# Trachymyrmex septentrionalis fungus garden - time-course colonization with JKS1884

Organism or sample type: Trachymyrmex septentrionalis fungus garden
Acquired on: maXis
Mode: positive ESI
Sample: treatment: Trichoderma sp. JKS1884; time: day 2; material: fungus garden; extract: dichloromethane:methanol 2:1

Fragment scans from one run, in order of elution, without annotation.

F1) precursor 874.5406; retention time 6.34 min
> 70 %: [184.0740; 498.2920]
30–70 %: [612.4074; 413.2405; 725.4149; 296.1973; 300.1571]
10–30 %: [711.4039; 839.5405; 381.2457; 399.2233; 613.4086; 726.4160; 499.2958; 648.4061; 608.3741; 509.3091; 626.3499; 412.2574; 355.1985; 626.4182; 440.2530; 523.3300; 282.1422; 634.4033; 256.3013; 297.2003; 649.4047]

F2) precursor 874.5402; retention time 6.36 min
> 70 %: [498.2905; 725.4185]
30–70 %: [612.4070; 413.2389; 608.3774]
10–30 %: [839.5373; 499.2953; 381.2491; 300.1554; 726.4219; 523.3249; 824.4909; 613.4116; 840.5383; 296.1969; 626.3520; 184.0744; 412.2553; 736.4358; 509.3070; 609.3813]
≤ 10 %: [327.2019; 648.4041; 825.4910; 414.2393; 440.2495; 282.1447; 727.4213]

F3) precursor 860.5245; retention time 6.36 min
> 70 %: [626.4215; 440.2498]
30–70 %: [653.3626; 355.1968; 381.2480; 627.4302; 296.1971; 809.4549]
10–30 %: [441.2527; 509.3025; 256.1285; 724.4031; 654.3665; 442.2590; 568.3124; 612.4075; 666.4151; 810.4591; 725.3995; 454.2631; 382.2556; 184.0762; 628.4235]
≤ 10 %: [356.2016; 581.3636; 228.1703; 655.3695; 667.3968]

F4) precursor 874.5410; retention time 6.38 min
> 70 %: [498.2907]
30–70 %: [725.4157; 612.4058; 413.2401; 381.2497; 300.1537; 184.0745; 726.4182; 608.3740; 839.5348; 523.3256]
10–30 %: [499.2910; 412.2492; 509.3053; 824.4875; 613.4114; 840.5396; 296.1955; 327.2000; 736.4363; 414.2433; 282.1449; 639.3815; 382.2490; 825.4945]
≤ 10 %: [649.4011; 313.1899; 626.3475]

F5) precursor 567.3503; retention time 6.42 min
> 70 %: [256.1314]
10–30 %: [369.2144; 128.0762]
≤ 10 %: [101.0759; 257.1357; 341.2153; 214.1535; 370.2130; 145.1012; 224.1453; 482.3015; 173.0982; 242.1466; 253.1584; 199.1809; 338.2046; 229.1360; 314.1628; 207.0986; 197.1280; 291.2230; 159.1244; 211.1568; 241.1567]

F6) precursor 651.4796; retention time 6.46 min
> 70 %: [337.2339; 177.1266]
10–30 %: [207.1001; 338.2375; 195.1371]
≤ 10 %: [319.2235; 166.0990; 195.1016; 178.1309; 221.1152; 320.2303; 208.1060; 339.2421; 235.1300; 196.1420]

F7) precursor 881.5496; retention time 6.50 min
> 70 %: [512.3069]
30–70 %: [413.2377; 612.4082; 300.1543; 513.3109; 739.4373; 381.2472]
10–30 %: [839.5380; 608.3773; 498.2922; 296.1954; 626.4237; 725.4188; 523.3259; 509.3068; 412.2522; 613.4125; 282.1452; 740.4432; 414.2413; 609.3821; 640.3708; 840.5407; 327.2059; 736.4325; 838.5078]
≤ 10 %: [639.3868; 853.5456]

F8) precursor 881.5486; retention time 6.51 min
> 70 %: [512.3055]
30–70 %: [413.2388; 300.1548; 612.4082; 498.2930]
10–30 %: [513.3132; 739.4321; 608.3754; 381.2463; 184.0752; 839.5363; 626.4252; 725.4136; 613.4116; 296.1980; 412.2548; 414.2426; 509.3080; 523.3189; 282.1489; 640.3676; 648.3987; 736.4287; 454.2615]
≤ 10 %: [838.5069; 840.5289; 327.1985; 524.3261]

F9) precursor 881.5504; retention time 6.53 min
> 70 %: [184.0754; 498.2938; 413.2383]
30–70 %: [381.2485; 512.3062; 612.4061; 300.1600; 626.4193; 711.4077; 622.3875; 499.2912]
10–30 %: [513.3122; 725.4256; 296.1946; 623.3984; 627.4333; 867.5678; 712.4109; 509.3045; 537.3370; 711.4734; 810.4745; 282.1454; 853.5520; 726.4360; 608.3793; 613.4149; 750.4518]

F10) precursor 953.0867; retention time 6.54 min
> 70 %: [768.5002]
30–70 %: [769.4988; 341.2085; 738.4175]
10–30 %: [355.1938; 440.2477; 653.3545; 770.5043; 374.2381; 270.1433; 342.2104; 523.3172; 441.2574; 654.3690; 242.1494; 351.2523; 739.4034; 282.1826]
≤ 10 %: [750.4934; 233.1123; 851.4988; 396.2713; 327.2014; 375.2461; 184.0760; 217.1670; 485.3059; 483.3109]

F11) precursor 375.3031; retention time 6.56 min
> 70 %: [249.1630; 375.3007; 235.1486; 250.1722]
30–70 %: [195.1186; 209.1355; 223.1486; 251.1763; 221.1321; 236.1538; 210.1432]
10–30 %: [211.1541; 225.1602; 157.1027; 234.1398; 197.1386; 182.1056; 107.0935; 208.1187; 252.1834; 181.1013; 196.1268; 194.1074]
≤ 10 %: [353.1916; 185.1320; 169.0997; 265.1922; 142.0777]

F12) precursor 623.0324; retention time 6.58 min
> 70 %: [540.0060; 623.0326]
30–70 %: [477.9890; 558.0167]
10–30 %: [393.9700; 475.9926; 455.9870; 413.9762; 415.9721; 331.9537; 541.0099]
≤ 10 %: [351.9577; 457.9840; 289.9427; 269.9372; 353.9526; 291.9384; 478.9895; 311.9454; 395.9687; 287.9491; 559.0187; 329.9577; 290.9286; 352.9461; 274.9323; 309.9478; 373.9644]

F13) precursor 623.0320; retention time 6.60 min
> 70 %: [540.0048; 623.0315]
30–70 %: [477.9877]
10–30 %: [558.0153; 393.9699; 475.9924; 455.9864; 415.9696; 413.9755; 331.9546; 541.0090]
≤ 10 %: [351.9570; 457.9826; 289.9435; 353.9548; 269.9392; 291.9376; 329.9553; 287.9465; 559.0183; 395.9673; 290.9264; 478.9818; 333.9489]

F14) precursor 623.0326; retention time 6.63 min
> 70 %: [540.0059; 623.0325]
30–70 %: [477.9878; 558.0171]
10–30 %: [475.9932; 393.9689; 455.9869; 415.9707; 413.9752; 331.9536; 541.0085]
≤ 10 %: [351.9596; 289.9438; 457.9812; 478.9850; 287.9480; 395.9651; 291.9391; 353.9502; 559.0189; 269.9368]

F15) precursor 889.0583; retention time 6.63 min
> 70 %: [512.3088]
30–70 %: [413.2358]
10–30 %: [626.4218; 300.1548; 513.3110; 739.4302; 381.2512; 498.2928; 740.4361; 853.5494; 608.3820; 523.3246; 412.2557; 854.5529; 296.1958; 609.3834; 414.2423; 627.4212; 612.4127]
≤ 10 %: [640.3748; 301.1607; 736.4293; 327.2039; 509.3114; 725.4250; 634.3909; 639.3784; 297.2006]

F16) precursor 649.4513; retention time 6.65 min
> 70 %: [649.4475]
≤ 10 %: [195.1184; 151.0401; 319.2282; 123.0860; 207.1020; 315.1899; 233.1499; 333.1920; 305.1789; 227.1438; 223.1326; 289.2168; 163.1138; 233.1794; 226.0056; 647.4452; 351.1965; 161.0981; 323.1609; 147.0478; 109.1087; 320.2045; 303.1587; 303.1995; 337.2405; 416.2292; 252.9754]

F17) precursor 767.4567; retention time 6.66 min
> 70 %: [767.4597]
30–70 %: [467.3155; 607.3386; 461.2465; 573.3370; 468.3183; 263.1245]
10–30 %: [389.2311; 223.1352; 333.2025; 447.2397; 211.0581; 221.1125; 435.2240; 249.1126; 679.3700; 335.1495; 349.1632; 608.3557; 295.1516; 153.0548; 407.2314; 571.3681; 207.0996; 519.2516; 365.1560; 699.4658; 587.3576]

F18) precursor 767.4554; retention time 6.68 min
> 70 %: [607.3428; 447.2358; 461.2509; 767.4529; 573.3393]
30–70 %: [445.2552; 263.1227; 333.2000; 448.2416; 335.1433; 608.3502; 389.2304; 621.3654; 435.2310; 587.3541; 221.1173]
10–30 %: [475.2668; 679.3699; 462.2582; 391.2048; 519.2501; 211.0610; 503.2948; 449.2530; 571.3615; 733.4474; 377.1872; 423.2365]

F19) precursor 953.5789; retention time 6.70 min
> 70 %: [769.4868]
30–70 %: [770.4854; 440.2495; 738.4143]
10–30 %: [653.3615; 355.1956; 282.1832; 771.4886; 739.4199; 395.2589; 851.4932]
≤ 10 %: [654.3629; 441.2519; 568.3101; 375.2242; 523.3242; 652.3685; 740.4197; 484.3028; 852.5062; 399.2556; 270.1484; 497.2943; 655.3732; 357.2147; 396.2635; 524.3138; 327.2043]

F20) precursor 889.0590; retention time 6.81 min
> 70 %: [512.3066]
30–70 %: [413.2379; 612.4139; 300.1560]
10–30 %: [853.5601; 739.4332; 653.3992; 622.3920; 513.3115; 381.2502; 537.3257; 622.0287; 740.4284; 426.2716; 854.5609; 613.4197; 640.3561; 498.2839; 538.3357; 214.1532; 270.3180; 341.2176; 509.3116; 750.4467; 506.3569; 296.1939; 317.2104]
≤ 10 %: [433.2957]

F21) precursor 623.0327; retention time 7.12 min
> 70 %: [540.0058; 623.0323]
30–70 %: [477.9886; 558.0137]
10–30 %: [393.9695; 475.9930; 455.9862; 413.9751; 415.9717; 541.0074; 331.9539]
≤ 10 %: [351.9581; 289.9405; 457.9828; 373.9604; 125.9952; 353.9565; 395.9661; 478.9882; 349.9628; 287.9480; 559.0211; 291.9371; 290.9258; 269.9346; 352.9431]

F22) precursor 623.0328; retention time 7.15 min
> 70 %: [540.0051; 623.0317]
30–70 %: [477.9886]
10–30 %: [558.0170; 475.9922; 393.9698; 455.9866; 413.9764; 415.9715; 541.0057]
≤ 10 %: [331.9522; 351.9579; 289.9424; 457.9824; 395.9640; 373.9641; 287.9487; 478.9865; 269.9370; 329.9604; 353.9530; 311.9460; 352.9443; 125.9950; 290.9301; 349.9622; 391.9708; 291.9376]

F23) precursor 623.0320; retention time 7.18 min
> 70 %: [623.0330; 540.0060]
30–70 %: [477.9882; 558.0176]
10–30 %: [393.9702; 475.9928; 455.9868; 413.9786; 541.0092; 331.9535]
≤ 10 %: [415.9712; 351.9589; 289.9419; 457.9829; 395.9681; 353.9552; 291.9391; 478.9855; 373.9644; 292.9266; 269.9370; 329.9552; 559.0184; 287.9489]

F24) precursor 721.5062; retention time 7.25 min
> 70 %: [721.5081]
10–30 %: [184.0736]
≤ 10 %: [337.2707; 137.1024; 223.1290; 185.0766; 309.1656; 489.2893; 190.0897; 263.1179; 389.2620; 135.0835; 207.0979; 719.4998; 175.1108; 405.2079; 407.2101; 135.1187; 191.1108; 138.0519; 351.1779; 189.1770; 589.3640; 139.0414; 602.3486; 407.2403; 178.1396; 239.0887]

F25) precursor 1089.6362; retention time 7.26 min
> 70 %: [1089.6388]
30–70 %: [773.4457]
10–30 %: [1087.6077; 931.5402; 589.3305; 405.2200; 347.1824; 571.3173; 785.4299; 319.1459; 933.5615; 827.4866; 569.3066; 713.4221; 771.4140; 811.4644; 897.5342; 681.3934; 133.1047; 749.4490; 601.3329; 753.4250; 529.3184; 513.3198; 627.3720; 666.6393; 781.4589; 613.3694]

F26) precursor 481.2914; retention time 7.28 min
> 70 %: [481.2910]
30–70 %: [355.2235]
10–30 %: [356.2261]
≤ 10 %: [357.2314]

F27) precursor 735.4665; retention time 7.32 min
> 70 %: [647.3771]
30–70 %: [223.1309; 648.3813; 263.1228; 463.2682; 487.2655; 577.3748; 613.3688; 351.1782; 389.2278; 475.2683; 211.0583; 391.2427; 447.2327]
10–30 %: [335.2169; 335.1429; 317.2081; 323.1426; 209.1147; 501.2841; 303.1598; 559.2944; 279.1544; 333.2054; 207.0998; 517.3536; 153.0557; 423.2352]

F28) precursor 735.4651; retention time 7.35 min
> 70 %: [487.2656; 647.3767; 575.3543]
30–70 %: [335.2194; 463.2667; 263.1260; 501.2778; 407.2407; 423.2343; 557.3428; 648.3800; 447.2318; 613.3737; 391.2434; 435.2328; 333.2047; 485.2867; 317.2084; 573.3727; 576.3611]
10–30 %: [475.2658; 247.1287; 207.1012; 488.2688; 589.3704; 405.2223; 577.3661; 389.2295]

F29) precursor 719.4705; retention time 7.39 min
> 70 %: [184.0755]
30–70 %: [591.3517]
10–30 %: [447.2383; 575.3560; 423.2362; 487.2654; 263.1250; 463.2602; 592.3546; 559.3590; 631.3859; 576.3558; 405.2606; 557.3470; 719.4760; 435.2374; 560.3658; 335.2194; 479.2582; 573.3754; 391.2469; 323.1452; 335.1453; 449.2469; 311.1511]
≤ 10 %: [207.1024; 333.1637; 223.1319]

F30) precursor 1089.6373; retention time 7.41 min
> 70 %: [1089.6382]
30–70 %: [1055.6359; 931.5458; 1087.6771]
10–30 %: [753.4457; 613.3325; 699.4253; 813.4753; 555.3224; 767.4409; 933.5455; 655.3747; 987.6065; 1056.6285; 785.4357; 897.5374; 389.2315; 1044.6039; 319.1529; 475.2584; 627.3518; 643.3865; 729.4474; 783.4490; 925.5232; 1087.6249; 419.2375; 167.1065]

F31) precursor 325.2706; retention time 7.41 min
> 70 %: [325.2703]
≤ 10 %: [123.0843; 119.0810; 155.0865; 207.1099; 133.1095; 125.1380; 259.1254; 281.2407; 105.0715; 124.1131; 200.1616; 226.1507; 102.0970; 225.1115; 145.0576; 227.1078; 231.2085]

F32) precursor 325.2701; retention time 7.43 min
> 70 %: [325.2726]
30–70 %: [323.3479; 226.2167; 268.2970; 198.1477; 206.0777; 177.0701; 236.1562; 283.2968; 204.0773; 226.2607]

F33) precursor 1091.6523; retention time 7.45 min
> 70 %: [1091.6548]
30–70 %: [1089.6370]
10–30 %: [698.4276; 934.5602; 933.5491; 443.2430; 615.3599; 667.3854; 305.1394; 405.2241; 727.4346; 389.2282; 407.1940; 461.2516; 281.1126; 671.3879; 572.3210; 1058.6458; 771.4772; 1045.5974; 773.4642; 843.5691; 599.3550; 863.5336; 585.3376; 265.1358; 403.2389; 334.2094]

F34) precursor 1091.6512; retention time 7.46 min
> 70 %: [1091.6517]
30–70 %: [933.5525; 1089.6455]
10–30 %: [773.4515; 589.3346; 931.5463; 1045.6118; 331.1890; 405.2296; 447.2354; 555.3245; 1057.6393; 459.2347; 627.3552; 349.1937; 433.2169; 601.3326; 934.5670; 987.6155; 749.4385; 571.2935; 429.2228; 295.1522; 475.2697; 739.4492; 643.3785; 333.2003; 783.4642]

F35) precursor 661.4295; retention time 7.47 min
> 70 %: [501.3186]
30–70 %: [317.2092; 515.3327; 333.2009]
10–30 %: [502.3229; 661.4314; 208.2080; 627.4147; 499.3368; 520.5039; 207.0988; 173.1235; 334.2002]
≤ 10 %: [261.1492; 516.3339; 335.2134; 500.3399; 119.0918; 502.5068; 336.3225; 628.4357; 161.0968; 189.1653; 291.1204; 184.0757; 206.1939; 318.2129; 277.2206]

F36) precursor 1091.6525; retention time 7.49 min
> 70 %: [1091.6542]
30–70 %: [933.5542; 1089.6473]
10–30 %: [1045.6190; 739.4395; 934.5600; 773.4544; 627.3627; 931.5439; 641.3648; 589.3403; 1046.6138; 557.3099; 443.2407; 755.4425; 897.5369; 613.3325; 713.4262; 827.5045; 715.4379; 603.3480; 207.0978; 753.4601; 643.3507; 555.3228; 1057.6396; 601.3392; 787.4588]

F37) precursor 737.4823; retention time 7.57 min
> 70 %: [577.3694; 737.4802; 423.2372]
30–70 %: [435.2353; 263.1268; 211.0589; 578.3749; 519.2549; 223.1305; 335.1486; 517.3505; 322.1395; 461.2498; 573.3385; 405.2606; 599.5017; 279.1194; 295.1530; 407.2346; 139.0415; 559.3583; 447.2332]
10–30 %: [207.1013; 405.2248; 607.3456; 389.2252; 293.1331; 406.2314]

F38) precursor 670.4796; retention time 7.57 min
> 70 %: [142.0291]
30–70 %: [652.4650; 653.4670]
10–30 %: [622.0285; 634.4626; 635.4672; 184.0763; 193.1217]
≤ 10 %: [107.0918; 135.1167; 191.1858; 261.2187; 107.0543; 237.1810; 177.1614; 654.4587; 178.1588; 125.0027; 148.0954; 227.1421; 137.0600; 149.1353; 259.2373; 97.0724; 217.1965; 183.1307; 231.2105; 185.1373]

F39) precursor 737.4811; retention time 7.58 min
> 70 %: [447.2354]
30–70 %: [577.3691; 423.2367; 607.3469; 737.4825; 573.3443; 263.1262; 335.1477; 207.0986; 461.2466; 435.2350; 407.2401]
10–30 %: [223.1301; 608.3489; 253.1031; 211.0575; 559.3589; 578.3828; 337.2311; 293.1336; 448.2379; 575.3884; 295.1490; 322.1383; 591.3812; 519.2560; 405.2245; 599.4986]

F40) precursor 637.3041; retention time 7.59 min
> 70 %: [581.2426]
30–70 %: [337.0244; 582.2457; 525.1813]
10–30 %: [109.1062; 393.0883; 526.1902; 189.1647; 177.1684; 147.1212; 161.1348; 637.3012; 173.1383]
≤ 10 %: [469.1195; 295.1114; 163.1159; 207.1471; 394.0901; 187.1047; 221.1579; 289.2179; 338.0275; 137.0981; 175.1512; 239.0491; 107.0932; 593.4455; 171.1169]

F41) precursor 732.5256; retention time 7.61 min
> 70 %: [184.0754]
10–30 %: [337.2733; 487.2635; 95.0910; 109.1055; 145.1064; 589.5580; 163.1167; 97.0351; 243.2057; 227.1335; 577.3873; 161.0946; 177.1315; 447.2372; 260.2329]
≤ 10 %: [207.1360; 291.1968; 155.1177; 239.1289; 153.0574; 249.1809; 121.1061; 315.2349; 241.1459; 339.2914; 133.0985; 253.1476]

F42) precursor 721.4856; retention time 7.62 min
> 70 %: [184.0741]
10–30 %: [447.2359; 337.2700; 591.3472; 721.4778]
≤ 10 %: [448.2365; 563.4685; 540.4839; 577.3774; 592.3532; 561.3903; 335.1506; 263.1256; 719.4858; 578.3845; 335.2209; 664.4636; 435.2299; 407.2356; 333.2032; 223.1370; 322.1442; 462.2549; 461.2572; 573.3652; 351.2109; 351.1769; 239.1331]

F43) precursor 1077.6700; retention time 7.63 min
> 70 %: [1077.6766]
30–70 %: [1075.6683]
10–30 %: [421.2215; 917.5755; 957.5916; 918.5691; 573.3488; 449.2448; 729.4560; 883.5734; 155.1107; 1074.6309; 475.2513; 405.2356; 989.6078; 899.5556; 469.2541; 559.3174; 758.4489; 747.4571; 629.3875; 743.4589; 181.0502; 173.1193; 641.3610; 931.5690; 630.3491; 757.4501]

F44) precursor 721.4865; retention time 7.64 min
> 70 %: [184.0751]
10–30 %: [447.2330; 721.4880; 337.2755]
≤ 10 %: [591.3556; 487.2703; 207.1022; 135.1198; 479.2641; 592.3505; 423.2321; 295.1584; 185.0773; 448.2424; 540.4943; 263.1286; 531.3242; 477.2761; 247.1351; 631.3755; 189.1269; 541.4751; 461.2505; 163.1484; 424.2347; 391.2464; 577.3647; 147.1262]

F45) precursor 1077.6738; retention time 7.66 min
> 70 %: [1077.6752]
30–70 %: [1075.6561]
10–30 %: [917.5656; 918.5777; 989.5848; 797.4686; 931.5690; 1074.6378; 333.1980; 629.3793; 627.3522; 933.5652; 743.4404]
≤ 10 %: [589.3331; 601.3713; 729.4455; 757.4403; 899.5513; 587.3593; 771.4572; 247.1328; 659.3727; 881.5619; 615.3586; 697.4317; 699.3727; 531.3367; 1073.6511]

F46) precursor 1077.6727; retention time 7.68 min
> 70 %: [1077.6750]
30–70 %: [1075.6584]
10–30 %: [917.5604; 989.5866; 918.5669]
≤ 10 %: [1043.6643; 987.5679; 990.5902; 1074.6576; 915.5598; 933.5555; 931.5744; 1073.6538; 739.4351; 757.4507; 771.4656; 615.3472; 587.3549; 645.3521; 753.4524; 811.4656; 589.3364; 773.4540; 916.5654; 699.4380; 561.3369; 629.3596; 1044.6790]

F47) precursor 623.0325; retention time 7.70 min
> 70 %: [623.0325; 540.0059]
30–70 %: [477.9893]
10–30 %: [558.0170; 393.9698; 475.9943; 455.9867; 541.0101; 415.9711; 413.9781; 331.9545]
≤ 10 %: [351.9610; 457.9856; 289.9441; 478.9849; 333.9476; 395.9637; 353.9550]

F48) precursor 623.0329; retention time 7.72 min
> 70 %: [540.0051; 623.0317]
30–70 %: [477.9886]
10–30 %: [558.0170; 475.9938; 455.9879; 393.9695; 413.9756; 415.9693; 541.0123; 331.9533]
≤ 10 %: [351.9589; 289.9435; 457.9826; 353.9565; 478.9875; 559.0220; 349.9618; 204.9753; 290.9283]

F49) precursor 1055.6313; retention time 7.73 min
> 70 %: [1055.6406]
30–70 %: [897.5428; 331.1863; 475.2617; 753.4523; 669.3939; 557.3079; 445.2558; 641.3734]
10–30 %: [683.4098; 515.3054; 739.4375; 589.3609; 695.4016; 655.3756; 780.4787; 811.4802; 779.4681; 969.5638; 553.3137; 349.2061; 147.1213; 737.4345; 613.3528; 795.4995; 629.3655; 247.1320; 736.4502]

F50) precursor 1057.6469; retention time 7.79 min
> 70 %: [1057.6486]
30–70 %: [629.3690; 811.4653; 899.5585; 741.4582]
10–30 %: [653.3704; 969.5634; 723.4397; 812.4687; 881.5465; 683.4150; 795.4971; 753.4554; 389.2335; 970.5571; 717.4465; 641.3651; 865.5410; 777.4824; 1011.5979; 699.4337; 900.5593; 557.3464; 630.3768; 405.2211; 643.3810; 1055.6334; 517.2746]

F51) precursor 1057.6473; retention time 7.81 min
> 70 %: [1057.6493; 741.4517]
30–70 %: [899.5505; 629.3668; 589.3393; 723.4477]
10–30 %: [742.4534; 653.3696; 900.5547; 643.3773; 811.4714; 630.3730; 795.4987; 641.3649; 667.3792; 461.2500; 573.3398; 1011.6042; 865.5475; 969.5659; 429.2232; 389.2281; 901.5663; 405.2222; 812.4562; 557.3444; 617.3733; 707.4104]
